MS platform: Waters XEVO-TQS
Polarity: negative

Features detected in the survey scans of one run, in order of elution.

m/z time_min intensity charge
282.947 5.03 1.3e6 -
268.668 5.06 1.4e6 -
312.977 5.06 1.4e6 -
95.001 5.10 2.3e6 -
269.116 5.10 1.9e6 -
824.771 5.10 1.4e6 -
341.086 5.10 1.4e6 -
263.097 5.10 1.1e6 -
173.001 5.10 1.1e6 -
341.022 5.13 1.7e6 -
340.830 5.13 1.4e6 -
126.765 5.13 1.2e6 -
283.203 5.13 1.2e6 -
215.520 5.13 1.2e6 -
324.630 5.13 1.2e6 -
148.090 5.13 1.1e6 -
95.065 5.17 2.0e6 -
255.029 5.17 1.8e6 -
313.297 5.17 1.7e6 -
310.736 5.17 1.7e6 -
172.937 5.17 1.4e6 -
216.097 5.17 1.3e6 -
313.041 5.17 1.2e6 -
255.157 5.17 8.6e5 -
229.096 5.20 1.3e6 -
227.879 5.23 3.8e6 -
277.120 5.23 2.0e6 -
311.184 5.23 1.8e6 -
215.840 5.23 1.6e6 -
215.776 5.27 1.6e6 -
228.455 5.27 8.5e5 -
62.275 5.30 4.8e6 -
318.996 5.30 3.7e6 -
318.868 5.30 3.5e6 -
362.984 5.30 3.2e6 -
254.837 5.30 2.8e6 -
283.011 5.30 2.6e6 -
362.791 5.30 2.2e6 -
219.298 5.30 1.9e6 -
233.002 5.30 1.4e6 -
276.992 5.30 1.3e6 -
256.630 5.30 1.2e6 -
362.856 5.34 2.1e6 -
61.443 5.34 2.0e6 -
212.703 5.34 1.9e6 -
126.701 5.34 1.8e6 -
126.893 5.34 1.7e6 -
319.380 5.34 1.5e6 -
282.947 5.34 1.5e6 -
276.864 5.34 1.5e6 -
365.096 5.34 1.3e6 -
288.966 5.34 1.3e6 -
218.914 5.37 2.4e6 -
310.800 5.37 2.2e6 -
94.745 5.37 1.8e6 -
325.399 5.37 1.7e6 -
324.695 5.40 2.1e6 -
172.745 5.40 1.7e6 -
312.913 5.40 1.5e6 -
162.819 5.40 1.5e6 -
362.599 5.40 1.3e6 -
212.831 5.44 2.1e6 -
311.248 5.44 1.7e6 -
218.658 5.44 1.6e6 -
218.850 5.44 1.4e6 -
172.616 5.44 1.4e6 -
311.376 5.44 1.3e6 -
127.149 5.44 1.3e6 -
430.724 5.44 1.2e6 -
402.552 5.44 1.0e6 -
213.087 5.47 1.8e6 -
190.867 5.47 1.1e6 -
290.630 5.51 3.2e6 -
227.623 5.51 2.8e6 -
172.937 5.51 2.3e6 -
313.809 5.51 1.8e6 -
126.765 5.51 1.7e6 -
215.905 5.51 1.6e6 -
255.221 5.51 1.6e6 -
313.681 5.51 1.4e6 -
212.511 5.51 1.3e6 -
291.079 5.54 8.1e6 -
291.143 5.54 7.8e6 -
290.759 5.54 7.2e6 -
290.823 5.54 6.4e6 -
291.335 5.54 6.3e6 -
291.271 5.54 5.6e6 -
291.399 5.54 5.3e6 -
291.463 5.54 4.8e6 -
290.887 5.54 4.8e6 -
290.951 5.54 4.6e6 -
290.695 5.54 3.6e6 -
280.898 5.54 3.2e6 -
281.154 5.54 2.9e6 -
291.655 5.54 2.5e6 -
280.834 5.54 1.9e6 -
218.786 5.54 1.6e6 -
127.085 5.54 1.4e6 -
288.838 5.54 1.4e6 -
254.965 5.54 1.3e6 -
